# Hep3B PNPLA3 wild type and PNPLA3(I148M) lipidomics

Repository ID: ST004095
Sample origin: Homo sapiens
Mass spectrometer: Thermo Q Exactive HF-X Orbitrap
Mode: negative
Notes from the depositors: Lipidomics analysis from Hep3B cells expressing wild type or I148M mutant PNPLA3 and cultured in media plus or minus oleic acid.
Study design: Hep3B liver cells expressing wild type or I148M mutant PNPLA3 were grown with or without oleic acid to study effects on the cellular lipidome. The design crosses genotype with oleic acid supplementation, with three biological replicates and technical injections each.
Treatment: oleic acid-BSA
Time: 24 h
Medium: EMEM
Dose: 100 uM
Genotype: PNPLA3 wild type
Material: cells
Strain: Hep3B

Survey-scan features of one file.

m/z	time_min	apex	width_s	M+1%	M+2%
271.0160	14.03	1.8e5	27	-	-
864.6136	14.03	1.3e5	25	-	-
212.9105	14.03	1.2e5	29	-	-
264.9344	14.03	7.8e4	54	-	-
1303.7863	14.03	6.3e4	6	102	46
219.8783	14.03	6.2e4	28	-	-
224.8799	14.03	4.2e4	26	-	-
234.9292	14.03	4.0e4	26	-	-
316.9478	14.04	8.9e4	54	-	-
843.5922	14.04	8.2e4	25	-	-
868.6532	14.04	6.2e4	7	51	-
294.9521	14.04	5.3e4	40	-	-
430.0691	14.04	4.6e4	32	-	-
821.5915	14.06	2.2e5	8	35	-
299.9190	14.06	1.5e5	36	-	-
929.6138	14.06	3.9e4	5	-	-
862.6086	14.07	3.7e5	8	56	-
300.0964	14.07	1.1e5	27	-	-
304.9140	14.07	8.5e4	60	-	-
241.9960	14.07	8.5e4	37	-	-
1159.7200	14.07	7.6e4	13	70	27
904.6194	14.07	7.5e4	7	57	-
314.1122	14.07	4.9e4	16	-	-
988.6944	14.09	2.7e5	7	60	26
378.9184	14.09	7.0e4	35	-	-
216.8792	14.09	5.3e4	27	-	-
250.9645	14.09	4.9e4	56	-	-
1056.6837	14.09	4.1e4	5	-	-
520.9101	14.09	4.0e4	31	-	-
753.5768	14.10	1.9e5	12	42	12
930.5466	14.10	9.5e4	7	57	27
220.8771	14.10	6.2e4	27	-	-
998.5336	14.10	5.3e4	6	63	-
242.9944	14.10	5.3e4	6	-	-
862.5581	14.12	3.3e5	7	52	15
662.5732	14.12	1.8e5	6	49	17
685.5894	14.12	1.7e5	14	41	16
735.5825	14.12	1.5e5	71	49	-
859.5847	14.12	1.4e5	24	62	-
726.5452	14.12	5.8e4	8	-	-
1150.7472	14.12	5.7e4	7	80	-
924.5284	14.12	4.8e4	9	59	-
1097.8595	14.12	4.7e4	17	-	-
858.5796	14.12	4.4e4	15	-	-
716.6161	14.12	3.9e4	17	-	-
1095.8532	14.14	1.8e5	26	-	-
730.5639	14.14	1.8e5	6	54	-
917.6134	14.14	1.5e5	8	47	21
719.5863	14.14	8.1e4	34	-	-
742.6320	14.14	7.3e4	22	-	-
752.5611	14.14	4.7e4	9	-	-
778.6364	14.15	8.3e4	15	-	-
912.5740	14.15	6.9e4	7	52	-
1126.7463	14.15	5.5e4	6	63	-
1034.4872	14.15	4.3e4	5	-	-
816.6123	14.16	1.1e5	17	-	-
959.5883	14.16	4.9e4	6	-	-
230.9314	14.16	4.3e4	27	-	-
1397.8517	14.18	2.1e5	7	85	42
904.5307	14.18	1.5e5	7	75	-
898.5150	14.18	9.3e4	7	55	-
865.5789	14.18	7.8e4	7	-	-
407.1687	14.18	7.1e4	36	-	-
972.5188	14.18	7.0e4	8	60	-
647.4656	14.18	6.5e4	37	-	-
657.4748	14.18	6.4e4	19	-	-
1232.7489	14.18	4.5e4	5	-	-
852.5183	14.18	3.9e4	5	74	-
1164.7626	14.20	3.2e5	8	81	35
811.5810	14.20	8.8e4	15	-	-
932.6389	14.20	7.0e4	15	-	-
1351.8462	14.20	6.9e4	9	89	59
629.4434	14.20	5.4e4	25	-	-
966.5007	14.20	4.8e4	6	91	-
1040.5043	14.20	4.6e4	7	-	-
699.4965	14.20	4.4e4	27	-	-
549.2980	14.20	4.0e4	18	-	-
275.0764	14.20	3.9e4	23	-	-
1024.6610	14.21	1.9e5	8	51	28
1464.8920	14.21	9.1e4	5	-	-
750.5317	14.21	6.0e4	7	52	-
674.4848	14.21	4.9e4	35	-	-
1075.8842	14.21	4.7e4	15	-	-
882.5416	14.21	4.5e4	9	51	-
446.9056	14.21	4.2e4	39	-	-
626.5279	14.23	9.7e4	5	46	-
653.5478	14.23	6.7e4	6	-	-
204.9399	14.23	5.1e4	35	-	-
935.6576	14.23	4.0e4	11	-	-
1196.7883	14.24	2.4e5	7	69	26
897.6318	14.24	2.3e5	10	61	17
840.6130	14.24	2.0e5	13	47	23
590.5513	14.24	1.1e5	7	-	-
991.6578	14.24	1.0e5	6	56	-
1104.5565	14.24	7.3e4	9	-	-
756.5547	14.26	3.4e5	8	42	17
846.5975	14.26	2.4e5	15	43	16
826.6406	14.26	1.7e5	8	44	-
769.6229	14.26	1.2e5	13	45	-
215.0921	14.26	3.9e4	12	-	-
1036.5701	14.27	1.2e5	10	63	-
884.6285	14.27	1.0e5	20	-	-
1030.5531	14.29	9.7e4	12	-	-
870.6210	14.29	5.8e4	28	-	-
1368.8423	14.29	4.9e4	6	-	-
547.2965	14.29	3.8e4	14	-	-
871.6154	14.30	2.7e5	14	47	-
783.5744	14.30	9.4e4	8	-	-
866.6291	14.30	9.3e4	11	-	-
890.5669	14.30	7.9e4	11	-	-
934.6538	14.30	7.1e4	16	-	-
947.5896	14.30	5.6e4	6	-	-
881.5334	14.30	5.0e4	7	-	-
215.1287	14.30	4.6e4	9	-	-
1014.5747	14.30	4.4e4	4	-	-
818.5734	14.32	3.5e5	5	51	-
965.6431	14.32	2.4e5	6	52	-
743.6048	14.32	2.0e5	13	-	-
889.5784	14.32	8.7e4	7	-	-
939.6049	14.32	6.2e4	9	-	-
1098.5395	14.32	5.9e4	8	-	-
787.5311	14.32	5.4e4	7	-	-
688.5891	14.35	1.0e5	7	-	-
1185.7350	14.35	6.3e4	3	-	-
232.9312	14.35	5.7e4	8	-	-
809.6005	14.36	2.3e5	10	-	-
819.5933	14.37	9.5e4	20	-	-
1062.5858	14.37	7.7e4	4	-	-
1594.1952	14.37	7.2e4	11	-	-
902.6016	14.39	2.3e5	28	-	-
906.5462	14.39	2.1e5	8	49	-
900.5301	14.39	1.9e5	7	55	-
994.5979	14.39	1.7e5	24	-	-
1620.2139	14.39	1.6e5	20	122	51
848.5948	14.39	9.4e4	16	-	-
968.5209	14.39	8.0e4	4	-	-
985.6185	14.39	7.2e4	5	-	-
726.6455	14.40	2.8e5	28	-	-
988.5799	14.40	1.8e5	11	45	-
1646.2320	14.40	1.5e5	15	107	87
884.5575	14.40	1.2e5	10	-	-
916.5694	14.40	9.7e4	26	-	-
991.6353	14.40	9.4e4	20	-	-
482.4660	14.40	9.0e4	17	-	-
1626.1621	14.40	9.0e4	9	143	-
1585.1959	14.42	1.3e5	6	-	-
1139.7492	14.42	9.8e4	12	-	-
1643.2695	14.42	7.9e4	19	-	-
910.6433	14.42	7.1e4	28	-	-
832.6821	14.43	1.5e5	23	-	-
995.6009	14.43	1.3e5	13	-	-
833.0556	14.43	9.6e4	16	-	-
208.1520	14.43	8.3e4	19	-	-
214.4398	14.45	2.4e5	16	-	-
1516.1299	14.45	2.4e5	5	85	55
825.6488	14.45	1.1e5	14	-	-
839.6555	14.45	9.6e4	19	-	-
832.1637	14.45	9.3e4	14	-	-
208.1570	14.45	6.3e4	24	-	-
799.6078	14.46	3.0e5	18	-	-
858.5457	14.46	2.8e5	6	-	-
738.6718	14.46	1.8e5	6	-	-
744.1675	14.46	1.7e5	7	-	-
1555.2146	14.46	1.4e5	7	93	-
1138.7458	14.46	1.2e5	13	-	-
1507.1498	14.46	1.1e5	9	-	-
302.8319	14.46	9.7e4	15	-	-
739.6591	14.46	7.5e4	3	-	-
744.2014	14.48	1.4e5	6	-	-
636.5573	14.48	9.8e4	4	-	-
236.1050	14.48	9.7e4	4	-	-
454.4345	14.48	8.1e4	27	-	-
281.2487	14.48	5.3e4	8	-	-
962.5653	14.49	2.1e5	28	46	-
836.6189	14.49	1.7e5	26	-	-
828.5165	14.49	1.5e5	6	76	-
948.5171	14.49	1.5e5	10	53	-
942.4994	14.49	1.2e5	11	53	-
1600.1501	14.49	1.1e5	10	-	-
1513.0994	14.49	9.8e4	5	-	-
888.5739	14.51	2.7e5	9	71	-
776.5543	14.51	2.7e5	13	46	-
832.5153	14.51	2.1e5	24	-	-
744.9218	14.51	1.9e5	8	54	-
481.3320	14.51	1.5e5	21	-	-
849.5982	14.51	1.3e5	26	-	-
612.5583	14.51	1.2e5	6	-	-
694.5993	14.51	1.0e5	7	-	-
833.0409	14.51	1.0e5	12	-	-
832.7273	14.51	8.2e4	9	-	-
1336.8556	14.51	8.2e4	12	-	-
302.8261	14.51	5.1e4	8	-	-
803.5849	14.52	1.4e5	10	-	-
829.5981	14.52	1.1e5	13	-	-
280.9829	14.52	7.2e4	19	-	-
1449.8450	14.54	1.4e5	7	76	-
214.4419	14.54	1.2e5	12	-	-
946.5867	14.54	1.1e5	28	-	-
695.6027	14.54	7.9e4	5	-	-
942.5748	14.54	6.3e4	14	-	-
649.5138	14.57	1.1e5	35	-	-
1148.7693	14.57	1.1e5	6	62	-
1622.2210	14.57	1.0e5	10	-	-
1262.7595	14.57	8.3e4	6	60	-
679.5521	14.58	8.5e4	20	-	-
208.4029	14.58	4.2e4	5	-	-
985.6176	14.58	3.8e4	12	-	-
1036.5700	14.60	1.2e5	21	51	-
1030.5526	14.60	9.7e4	16	-	-
872.6177	14.60	5.4e4	13	-	-
984.5587	14.60	4.6e4	19	-	-
968.5823	14.61	3.0e5	21	63	18
1335.8528	14.61	1.1e5	11	-	-
890.5899	14.61	1.1e5	12	48	-
1098.5398	14.61	6.4e4	7	-	-
1104.5575	14.61	5.8e4	15	-	-
715.6125	14.61	5.8e4	37	-	-
1014.5750	14.61	5.1e4	14	-	-
812.5852	14.61	5.0e4	32	-	-
828.5766	14.61	4.3e4	20	-	-
762.5278	14.61	4.2e4	17	-	-
800.6123	14.61	3.9e4	29	-	-
409.3111	14.61	3.8e4	14	-	-
794.6324	14.63	3.1e5	42	-	-
688.5886	14.63	1.6e5	6	47	-
756.5767	14.63	1.1e5	5	-	-
1062.5841	14.63	5.8e4	13	-	-
786.5294	14.63	5.3e4	31	-	-
868.6070	14.63	5.1e4	13	-	-
239.1286	14.63	4.2e4	22	-	-
760.5139	14.64	7.1e4	36	45	-
917.5752	14.64	5.9e4	7	-	-
899.6399	14.64	5.3e4	18	-	-
854.5922	14.64	4.9e4	12	-	-
764.5584	14.66	9.3e4	6	60	-
776.6020	14.66	6.2e4	9	-	-
708.6145	14.67	1.0e5	6	35	-
1452.8935	14.67	9.9e4	10	65	-
853.6599	14.67	4.3e4	6	-	-
894.6260	14.69	7.6e4	9	-	-
626.5473	14.69	4.3e4	13	-	-
897.6319	14.70	2.8e5	15	49	-
862.5585	14.70	1.8e5	7	51	-
892.6066	14.70	1.7e5	12	54	-
965.6194	14.70	8.8e4	16	49	-
832.1666	14.70	4.4e4	8	-	-
1164.7625	14.71	1.6e5	7	75	31
864.5733	14.71	1.1e5	14	48	-
930.5468	14.71	6.8e4	9	56	-
737.5791	14.71	6.4e4	17	-	-
650.5728	14.71	5.7e4	8	-	-
1166.5271	14.71	5.4e4	13	-	-
780.6370	14.71	4.3e4	7	-	-
1033.6075	14.71	3.9e4	13	-	-
645.1502	14.71	3.9e4	9	-	-
770.6288	14.73	6.7e4	12	-	-
668.5837	14.73	5.7e4	5	-	-
1508.9215	14.73	5.3e4	5	81	-
1423.8283	14.74	1.1e5	6	68	41
359.0708	14.74	4.9e4	30	-	-
1310.8415	14.74	4.8e4	12	-	-
1032.7205	14.77	2.6e5	11	70	25
769.6212	14.77	1.3e5	17	-	-
803.5647	14.77	5.3e4	10	-	-
1249.8148	14.79	2.3e5	7	78	31
882.6235	14.79	1.2e5	17	-	-
732.5552	14.80	1.4e5	9	47	17
829.6045	14.80	9.5e4	15	-	-
612.5575	14.80	9.3e4	6	39	-
314.1122	14.80	4.2e4	30	-	-
692.5449	14.82	2.1e5	11	44	12
624.5574	14.82	1.8e5	10	46	-
1305.8406	14.82	9.1e4	6	71	32
680.5451	14.82	7.2e4	6	51	-
986.7156	14.82	3.9e4	8	75	-
884.6384	14.83	2.1e5	25	-	-
876.6251	14.83	1.4e5	7	56	23
673.4816	14.83	1.3e5	213	-	-
883.6261	14.83	6.5e4	16	-	-
1309.8365	14.83	5.7e4	13	-	-
300.0964	14.87	1.1e5	24	-	-
742.6320	14.87	5.9e4	59	-	-
885.6423	14.88	1.2e5	24	37	-
685.5056	14.88	5.1e4	27	-	-
220.8771	14.90	9.6e4	21	-	-
1219.8041	14.90	9.4e4	9	90	38
1002.7106	14.90	8.4e4	7	52	-
1095.8531	14.91	2.2e5	14	78	30
777.6345	14.91	1.7e5	39	50	15
224.8799	14.91	7.3e4	12	-	-
650.5172	14.91	6.4e4	16	-	-
1075.8850	14.91	6.1e4	11	-	-
825.6347	14.91	5.6e4	6	-	-
1330.7209	14.91	4.9e4	6	54	-
1173.7992	14.91	4.2e4	8	86	-
839.6176	14.91	3.8e4	17	-	-
750.5866	14.91	3.8e4	6	-	-
1132.7708	14.93	3.2e5	7	74	25
407.1684	14.93	1.2e5	8	17	-
216.8792	14.93	7.9e4	21	-	-
1195.7693	14.93	6.4e4	8	-	-
1308.7358	14.93	6.1e4	7	70	-
1262.7380	14.93	5.9e4	7	101	-
221.8784	14.93	5.8e4	11	-	-
1382.7390	14.93	5.6e4	8	86	-
815.6043	14.94	2.2e5	38	-	-
1314.7515	14.94	2.0e5	7	62	31
1168.7504	14.94	1.6e5	7	56	46
676.5889	14.94	1.6e5	11	48	-
222.8778	14.94	1.3e5	24	-	-
811.5821	14.94	9.6e4	34	-	-
219.8783	14.94	8.8e4	23	-	-
859.5875	14.94	7.8e4	23	-	-
657.4749	14.94	7.7e4	32	38	-
218.8775	14.94	4.7e4	19	-	-
866.5903	14.96	1.6e5	12	52	-
629.4432	14.96	4.8e4	32	-	-
230.9313	14.96	4.6e4	15	-	-
595.3255	14.96	3.9e4	26	-	-
875.6865	14.97	9.4e4	14	67	23
820.6084	14.99	8.5e4	26	-	-
840.6578	15.00	1.7e5	7	49	-
1038.6773	15.00	5.6e4	9	-	-
867.6338	15.00	3.9e4	22	-	-
805.6438	15.02	2.4e5	17	46	-
838.5585	15.02	1.6e5	8	-	-
774.5865	15.02	8.1e4	5	34	-
241.9960	15.02	7.9e4	13	-	-
784.6416	15.02	4.2e4	20	-	-
872.6835	15.03	2.0e5	6	61	16
860.5892	15.03	5.2e4	25	-	-
1161.7345	15.05	8.2e4	16	68	-
1381.8566	15.06	2.8e5	7	72	42
980.6377	15.06	4.1e4	15	-	-
870.5634	15.08	5.6e4	6	42	-
718.5613	15.08	5.3e4	4	-	-
1449.8450	15.08	5.3e4	7	91	-
751.5151	15.09	6.7e4	6	-	-
866.6312	15.09	4.7e4	24	-	-
979.6349	15.11	5.8e4	19	-	-
726.6253	15.12	2.5e5	4	44	-
911.6482	15.12	2.1e5	18	49	-
784.5867	15.12	1.7e5	13	53	-
650.5730	15.12	1.6e5	7	41	-
1194.7738	15.12	1.5e5	6	60	44
1347.8121	15.12	6.7e4	5	96	43
613.5051	15.14	1.7e5	5	54	-
499.4355	15.14	1.7e5	15	-	-
794.6127	15.14	1.2e5	5	54	-
783.6383	15.14	1.0e5	17	-	-
248.8912	15.14	8.6e4	12	-	-
680.6196	15.14	7.9e4	5	61	-
1263.0441	15.14	4.5e4	4	-	-
852.5737	15.14	4.4e4	11	-	-
462.3225	15.14	4.4e4	14	-	-
243.1963	15.14	4.1e4	13	-	-
283.1914	15.14	3.8e4	14	-	-
1234.0416	15.15	1.1e5	5	83	40
629.4916	15.15	1.0e5	6	43	41
1142.7349	15.15	7.6e4	6	-	-
692.5841	15.15	5.9e4	4	-	-
269.2123	15.15	5.9e4	11	-	-
1193.7886	15.15	5.0e4	9	-	-
556.8808	15.15	4.9e4	14	-	-
295.2277	15.15	4.4e4	17	-	-
1356.7262	15.15	4.1e4	7	-	-
778.5612	15.17	3.4e5	4	40	-
481.3322	15.17	2.6e5	12	-	-
311.1687	15.17	2.6e5	310	17	-
367.9064	15.17	2.3e5	6	-	-
699.4970	15.17	2.3e5	4	-	-
810.5282	15.17	2.0e5	4	35	-
745.5556	15.17	2.0e5	4	-	-
872.5633	15.17	1.6e5	5	-	-
313.2385	15.17	1.3e5	5	-	-
854.5915	15.17	1.2e5	5	-	-
898.5791	15.17	1.2e5	6	-	-
281.2486	15.17	1.1e5	8	-	-
285.9085	15.17	1.1e5	8	-	-
297.2434	15.17	1.0e5	12	-	-
339.1998	15.17	1.0e5	309	-	-
511.4732	15.17	9.8e4	14	-	-
1288.7369	15.17	9.3e4	7	115	-
303.9134	15.17	9.3e4	4	-	-
283.2642	15.17	8.6e4	10	-	-
299.2591	15.17	8.2e4	12	-	-
777.5475	15.17	8.0e4	6	-	-
207.9308	15.17	7.9e4	5	-	-
658.5103	15.17	6.5e4	6	-	-
329.2332	15.17	6.3e4	14	-	-
311.2228	15.17	5.9e4	11	-	-
285.2070	15.17	5.8e4	13	-	-
210.8837	15.17	5.7e4	12	-	-
257.2121	15.17	5.4e4	12	-	-
543.4999	15.17	5.1e4	11	-	-
715.5532	15.17	5.0e4	5	-	-
242.1760	15.17	4.9e4	17	-	-
239.9026	15.17	4.2e4	11	-	-
412.3877	15.17	4.2e4	10	-	-
229.1805	15.17	4.0e4	12	-	-
